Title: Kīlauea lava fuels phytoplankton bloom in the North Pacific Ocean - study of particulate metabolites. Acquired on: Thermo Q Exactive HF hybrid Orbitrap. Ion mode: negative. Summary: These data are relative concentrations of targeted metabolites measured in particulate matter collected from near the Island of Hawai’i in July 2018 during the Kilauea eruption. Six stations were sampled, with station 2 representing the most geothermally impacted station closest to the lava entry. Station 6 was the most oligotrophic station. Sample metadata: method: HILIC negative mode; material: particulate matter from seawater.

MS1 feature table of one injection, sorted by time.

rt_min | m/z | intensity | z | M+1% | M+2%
8.37 | 227.201 | 8.5e4 | - | - | -
8.37 | 119.034 | 7.9e4 | - | - | -
8.37 | 107.933 | 5.2e4 | - | - | -
8.38 | 125.899 | 2.0e5 | - | - | -
8.38 | 151.039 | 1.0e5 | - | - | -
8.38 | 138.019 | 9.5e4 | - | - | -
8.38 | 61.009 | 8.3e4 | - | - | -
8.38 | 87.008 | 7.1e4 | - | - | -
8.38 | 242.104 | 6.9e4 | - | - | -
8.39 | 238.128 | 9.3e4 | - | - | -
8.39 | 212.873 | 6.8e4 | - | - | -
8.41 | 101.023 | 2.9e5 | - | - | -
8.41 | 139.016 | 1.3e5 | - | - | -
8.41 | 60.974 | 1.2e5 | - | - | -
8.41 | 71.013 | 1.0e5 | - | - | -
8.41 | 238.870 | 9.9e4 | - | - | -
8.42 | 61.017 | 9.7e4 | - | - | -
8.42 | 115.039 | 7.3e4 | - | - | -
8.42 | 211.282 | 6.3e4 | - | - | -
8.44 | 562.875 | 3.3e5 | - | - | -
8.44 | 126.997 | 3.3e5 | - | - | -
8.44 | 348.870 | 3.3e5 | - | - | -
8.44 | 109.040 | 3.0e5 | - | - | -
8.44 | 72.992 | 2.6e5 | - | - | -
8.44 | 132.056 | 2.0e5 | - | - | -
8.44 | 145.051 | 1.7e5 | - | - | -
8.44 | 105.935 | 1.6e5 | - | - | -
8.44 | 112.998 | 9.1e4 | - | - | -
8.44 | 133.017 | 7.1e4 | - | - | -
8.44 | 175.061 | 6.9e4 | - | - | -
8.44 | 118.965 | 4.5e4 | - | - | -
8.47 | 106.980 | 8.8e4 | - | - | -
8.47 | 192.981 | 7.3e4 | - | - | -
8.49 | 83.024 | 2.4e5 | - | - | -
8.49 | 134.981 | 1.3e5 | - | - | -
8.49 | 91.029 | 8.6e4 | - | - | -
8.49 | 165.019 | 6.1e4 | - | - | -
8.50 | 140.965 | 8.2e4 | - | - | -
8.53 | 136.957 | 6.1e4 | - | - | -
8.55 | 332.860 | 2.4e5 | - | - | -
